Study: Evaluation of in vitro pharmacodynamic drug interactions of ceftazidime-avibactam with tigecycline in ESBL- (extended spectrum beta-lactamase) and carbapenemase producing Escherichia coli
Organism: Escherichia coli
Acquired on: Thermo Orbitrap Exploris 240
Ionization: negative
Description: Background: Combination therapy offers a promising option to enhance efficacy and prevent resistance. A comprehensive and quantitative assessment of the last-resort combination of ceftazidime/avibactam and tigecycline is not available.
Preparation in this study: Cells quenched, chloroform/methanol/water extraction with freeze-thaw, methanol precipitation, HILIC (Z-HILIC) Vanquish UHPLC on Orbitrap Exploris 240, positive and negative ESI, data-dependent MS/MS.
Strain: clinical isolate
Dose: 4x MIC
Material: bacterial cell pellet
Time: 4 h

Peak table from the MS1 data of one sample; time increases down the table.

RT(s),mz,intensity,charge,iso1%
43,396.219,1.1e5,-,-
43,848.534,1.1e5,-,-
43,317.140,1.4e6,1,18
43,437.241,5.2e5,1,21
43,381.248,2.2e5,-,-
43,341.180,1.0e5,-,-
44,61.988,2.1e6,-,-
44,250.145,2.1e5,-,-
44,407.390,8.7e4,-,-
45,421.227,1.9e6,1,22
45,349.242,4.4e5,1,22
45,412.344,1.8e5,-,-
45,459.231,1.5e5,-,-
45,320.162,1.5e5,-,-
45,592.331,1.1e5,-,-
45,84.801,8.9e4,-,-
45,61.018,2.2e6,-,-
45,485.283,1.8e6,1,33
45,353.216,1.3e6,1,22
45,223.029,1.3e6,-,-
45,381.232,1.1e6,1,24
45,321.211,9.6e5,1,18
45,205.160,9.0e5,1,15
45,390.241,8.8e5,1,26
45,311.296,7.9e5,1,21
45,167.837,7.7e5,-,-
45,254.140,7.5e5,-,-
45,420.251,7.2e5,1,26
45,700.436,5.2e5,1,51
45,169.834,4.9e5,-,-
45,165.041,4.7e5,-,-
45,240.059,4.4e5,-,-
45,167.144,3.8e5,-,-
45,417.212,3.7e5,-,-
45,367.232,3.5e5,-,-
45,323.296,3.4e5,1,34
45,714.452,3.3e5,1,56
45,233.155,3.3e5,-,-
45,322.166,2.4e5,-,-
45,365.238,2.2e5,-,-
45,171.832,2.1e5,-,-
45,298.166,2.0e5,-,-
45,367.359,1.8e5,-,-
45,425.110,1.6e5,-,-
45,314.078,1.5e5,-,-
45,307.195,1.4e5,-,-
45,81.297,1.4e5,-,-
45,285.117,1.3e5,-,-
45,322.130,1.3e5,-,-
45,395.263,1.3e5,-,-
45,383.144,1.1e5,-,-
45,387.239,1.1e5,-,-
45,388.225,1.1e5,-,-
45,409.406,9.2e4,-,-
45,233.191,8.8e4,-,-
46,337.206,1.3e6,1,17
46,193.087,9.2e5,1,16
46,353.201,6.3e5,1,23
46,410.222,6.1e5,1,26
46,297.280,5.1e5,-,-
46,425.258,4.5e5,1,28
46,191.108,3.6e5,-,-
46,665.391,3.6e5,1,35
46,408.215,1.8e5,-,-
46,297.047,1.7e5,-,-
46,387.276,1.2e5,-,-
46,225.026,1.2e5,-,-
46,417.323,1.1e5,-,-
46,475.263,1.0e5,-,-
46,259.228,9.8e4,-,-
46,317.270,9.7e4,-,-
46,154.064,9.3e4,-,-
46,269.249,1.6e6,1,20
46,249.150,7.9e5,1,19
46,109.041,6.1e5,-,-
46,314.161,5.5e5,-,-
46,313.079,4.9e5,-,-
46,351.221,4.0e5,-,-
46,267.233,3.5e5,-,-
46,686.421,3.5e5,-,-
46,651.376,3.3e5,-,-
46,637.360,2.7e5,-,-
46,469.284,2.1e5,-,-
46,630.485,1.9e5,-,-
46,194.082,1.4e5,-,-
46,417.251,1.4e5,-,-
46,401.219,1.3e5,-,-
46,365.343,1.3e5,-,-
46,441.253,1.3e5,-,-
46,333.247,1.1e5,-,-
46,301.239,1.0e5,-,-
46,415.196,1.0e5,-,-
46,672.405,1.0e5,-,-
46,421.281,1.0e5,-,-
46,375.276,9.7e4,-,-
47,239.202,1.6e6,1,17
47,116.907,1.4e6,-,-
47,309.175,1.1e6,-,-
47,241.145,6.5e5,-,-
47,137.025,4.3e5,-,-
47,195.078,4.3e5,-,-
47,248.166,4.1e5,-,-
47,183.011,3.2e5,-,-
47,275.223,2.9e5,-,-
47,345.229,2.7e5,-,-
47,402.232,2.5e5,-,-
47,403.235,2.2e5,-,-
47,224.028,2.2e5,-,-
47,379.253,2.1e5,-,-
47,279.233,2.0e5,-,-
47,759.517,1.8e5,-,-
47,680.467,1.5e5,-,-
47,387.203,1.5e5,-,-
47,666.451,1.5e5,-,-
47,461.294,1.3e5,-,-
47,373.260,1.3e5,-,-
47,189.092,1.3e5,-,-
47,373.224,1.2e5,-,-
47,371.208,9.2e4,-,-
47,79.956,8.6e4,-,-
48,323.169,6.6e5,1,21
48,337.185,6.2e5,1,16
48,397.227,3.8e5,-,-
48,325.195,2.8e5,-,-
48,361.224,2.7e5,-,-
48,363.240,2.4e5,-,-
48,359.208,2.3e5,-,-
48,357.192,2.2e5,-,-
48,325.266,2.1e5,-,-
48,301.202,1.9e5,-,-
48,217.181,1.7e5,-,-
48,283.228,1.7e5,-,-
48,333.229,1.6e5,-,-
48,407.188,1.6e5,-,-
48,353.180,1.5e5,-,-
48,324.157,1.5e5,-,-
48,389.292,1.5e5,-,-
48,136.017,1.5e5,-,-
48,289.202,1.4e5,-,-
48,423.223,1.4e5,-,-
48,295.167,1.2e5,-,-
48,761.533,1.1e5,-,-
48,237.150,1.1e5,-,-
48,403.271,9.3e4,-,-
48,61.018,2.0e6,-,-
48,118.904,1.4e6,-,-
48,733.502,8.7e5,1,47
48,301.166,8.5e5,1,12
48,283.111,7.2e5,1,16
48,225.186,6.5e5,-,-
48,283.155,5.4e5,1,30
48,309.153,5.1e5,-,-
48,120.901,4.7e5,-,-
48,197.118,4.6e5,-,-
48,717.471,4.3e5,-,-
48,299.259,4.2e5,-,-
48,79.944,3.8e5,-,-
48,233.082,3.5e5,-,-
48,321.175,3.2e5,-,-
48,375.203,3.2e5,-,-
48,347.208,3.2e5,-,-
48,373.187,2.7e5,-,-
48,419.229,2.5e5,-,-
48,182.082,2.4e5,-,-
48,345.192,2.4e5,-,-
48,705.471,2.2e5,-,-
48,405.214,2.1e5,-,-
48,273.207,1.9e5,-,-
48,355.195,1.9e5,-,-
48,363.166,1.8e5,-,-
48,405.250,1.7e5,-,-
48,435.224,1.7e5,-,-
48,267.124,1.6e5,-,-
48,275.169,1.5e5,-,-
48,329.197,1.4e5,-,-
48,419.266,1.4e5,-,-
48,339.164,1.3e5,-,-
48,83.058,1.3e5,-,-
48,391.235,1.2e5,-,-
48,353.138,1.2e5,-,-
48,181.124,1.1e5,-,-
48,317.233,1.0e5,-,-
48,347.244,1.0e5,-,-
48,209.082,8.8e4,-,-
48,707.488,8.7e4,-,-
49,199.017,2.2e6,1,10
49,691.455,1.0e6,1,35
49,227.129,4.4e5,-,-
49,303.182,4.1e5,-,-
49,361.187,4.1e5,-,-
49,211.170,3.4e5,-,-
49,285.171,3.1e5,-,-
49,333.192,2.8e5,-,-
49,321.228,1.9e5,-,-
49,331.213,1.9e5,-,-
49,329.161,1.9e5,-,-
49,421.209,1.9e5,-,-
49,389.219,1.8e5,-,-
49,359.172,1.5e5,-,-
49,432.279,1.5e5,-,-
49,283.137,1.3e5,-,-
49,407.229,1.2e5,-,-
49,331.250,1.2e5,-,-
49,397.164,1.2e5,-,-
49,375.240,1.1e5,-,-
49,763.512,1.1e5,-,-
49,221.082,9.7e4,-,-
50,197.155,1.7e6,1,13
50,282.098,7.5e5,-,-
50,255.197,6.5e5,-,-
50,149.061,6.1e5,-,-
50,169.087,4.2e5,-,-
50,317.197,3.9e5,-,-
50,295.137,2.9e5,-,-
50,665.440,2.8e5,-,-
50,263.187,2.7e5,-,-
50,287.150,2.5e5,-,-
50,377.182,2.0e5,-,-
50,417.242,1.8e5,-,-
50,319.213,1.7e5,-,-
50,385.224,1.6e5,-,-
50,295.228,1.6e5,-,-
50,349.224,1.5e5,-,-
50,433.245,1.4e5,-,-
50,165.051,1.4e5,-,-
50,345.156,1.2e5,-,-
50,247.170,1.1e5,-,-
50,365.218,1.0e5,-,-
50,297.171,9.0e5,-,-
50,269.212,4.9e5,-,-
50,285.135,4.1e5,-,-
50,391.226,3.6e5,-,-
50,287.187,3.4e5,-,-
50,275.125,2.7e5,-,-
50,335.171,2.7e5,-,-
50,379.234,2.7e5,-,-
50,223.134,2.2e5,-,-
50,395.229,2.0e5,-,-
50,148.953,1.9e5,-,-
50,263.150,1.7e5,-,-
50,335.208,1.7e5,-,-
50,349.187,1.5e5,-,-
50,281.139,1.5e5,-,-
50,341.180,1.5e5,-,-
50,349.151,1.5e5,-,-
50,305.234,1.4e5,-,-
50,403.197,1.3e5,-,-
50,297.135,1.2e5,-,-
50,165.092,1.1e5,-,-
50,61.020,9.7e4,-,-
50,223.098,8.5e4,-,-
51,305.161,1.1e6,1,15
51,321.146,1.1e6,1,19
51,99.045,9.1e5,-,-
51,257.140,7.9e5,-,-
51,271.228,7.3e5,-,-
51,97.066,4.9e5,-,-
51,195.103,4.7e5,-,-
51,313.202,4.7e5,1,18
51,321.192,4.3e5,-,-
51,137.061,3.6e5,-,-
51,247.192,3.4e5,-,-
51,275.150,3.4e5,-,-
51,315.145,3.2e5,-,-
51,391.198,3.1e5,-,-
51,303.145,3.0e5,-,-
51,139.077,2.8e5,-,-
51,291.145,2.6e5,-,-
51,377.219,2.1e5,-,-
51,735.481,1.7e5,-,-
51,71.014,1.7e5,-,-
51,215.093,1.7e5,-,-
51,331.140,1.6e5,-,-
51,151.077,1.6e5,-,-
51,167.072,1.5e5,-,-
51,449.240,1.4e5,-,-
51,283.192,1.4e5,-,-
51,207.139,1.2e5,-,-
51,127.077,1.2e5,-,-
51,389.182,1.2e5,-,-
51,451.255,1.0e5,-,-
51,511.276,9.8e4,-,-
51,113.061,1.8e6,1,6
51,241.108,1.4e6,1,15
51,195.139,1.2e6,1,14
51,379.198,9.3e5,1,16
51,321.156,9.1e5,1,13
51,333.156,6.2e5,-,-
51,185.082,5.8e5,-,-
51,225.113,4.9e5,-,-
51,267.197,4.2e5,-,-
51,277.145,3.8e5,-,-
51,257.212,3.7e5,-,-
51,95.050,3.6e5,-,-
51,395.193,3.4e5,-,-
51,374.183,3.2e5,-,-
51,87.009,3.1e5,-,-
51,247.137,3.1e5,-,-
51,251.129,3.1e5,-,-
51,243.124,3.1e5,-,-
51,347.172,3.1e5,-,-
51,305.197,2.8e5,-,-
51,415.175,2.8e5,-,-
51,319.140,2.7e5,-,-
51,453.235,2.7e5,-,-
51,321.170,2.4e5,-,-
51,295.155,2.3e5,-,-
51,211.098,2.2e5,-,-
51,253.181,2.1e5,-,-
51,153.092,2.1e5,-,-
51,217.108,1.9e5,-,-
51,199.098,1.9e5,-,-
51,223.207,1.8e5,-,-
51,399.180,1.7e5,-,-
51,325.142,1.7e5,-,-
51,357.133,1.5e5,-,-
51,257.103,1.5e5,-,-
51,245.176,1.4e5,-,-
51,303.218,1.4e5,-,-
51,307.142,1.4e5,-,-
51,197.082,1.3e5,-,-
51,189.150,1.2e5,-,-
51,231.124,1.2e5,-,-
51,347.163,1.2e5,-,-
51,371.149,1.2e5,-,-
51,429.190,1.2e5,-,-
51,247.155,1.1e5,-,-
51,251.165,1.1e5,-,-
51,118.993,1.1e5,-,-
51,355.153,1.0e5,-,-
51,409.209,1.0e5,-,-
52,236.106,8.6e5,-,-
52,221.155,8.0e5,1,16
52,363.203,7.1e5,1,22
52,317.161,6.4e5,1,17
52,742.539,6.0e5,1,45
52,183.139,5.4e5,-,-
52,259.155,5.2e5,-,-
52,289.166,4.1e5,-,-
52,329.153,3.7e5,-,-
52,255.124,3.5e5,-,-
52,341.138,3.5e5,-,-
52,243.197,3.4e5,-,-
52,151.040,3.2e5,-,-
52,111.045,3.1e5,-,-
52,233.176,3.1e5,-,-
52,281.176,3.0e5,-,-
52,241.181,3.0e5,-,-
52,325.166,2.9e5,-,-
52,273.135,2.8e5,-,-
52,276.124,2.8e5,1,27
52,279.160,2.7e5,-,-
52,237.113,2.6e5,-,-
52,236.096,2.6e5,-,-
52,345.148,2.5e5,-,-
52,393.214,2.5e5,-,-
52,372.167,2.5e5,-,-
52,162.983,2.4e5,-,-
52,331.176,2.2e5,-,-
52,313.239,1.7e5,-,-
52,259.119,1.7e5,-,-
52,138.020,1.6e5,-,-
52,407.266,1.6e5,-,-
52,271.119,1.6e5,-,-
52,213.113,1.5e5,-,-
52,261.171,1.0e5,-,-
53,269.140,2.1e6,1,19
53,714.508,1.8e6,1,47
53,716.524,1.2e6,1,46
53,134.895,9.3e5,-,-
53,495.273,7.5e5,1,24
53,242.140,7.2e5,-,-
53,169.124,7.0e5,-,-
53,227.165,5.3e5,-,-
53,121.030,5.2e5,-,-
53,507.273,5.0e5,-,-
53,181.077,4.9e5,-,-
53,662.477,4.7e5,1,40
53,686.476,4.5e5,1,38
53,225.150,4.1e5,-,-
53,283.166,4.1e5,-,-
53,229.145,3.7e5,-,-
53,245.140,3.5e5,-,-
53,229.181,3.3e5,-,-
53,136.892,3.1e5,-,-
53,702.508,3.1e5,1,65
53,660.461,2.9e5,-,-
53,339.182,2.7e5,-,-
53,299.187,2.7e5,-,-
53,243.160,2.7e5,-,-
53,231.160,2.6e5,-,-
53,319.176,2.3e5,-,-
53,265.181,2.3e5,-,-
53,271.155,2.1e5,-,-
53,377.201,1.9e5,-,-
53,267.160,1.8e5,-,-
53,215.129,1.7e5,-,-
53,271.192,1.6e5,-,-
53,263.165,1.4e5,-,-
53,609.214,1.4e5,-,-
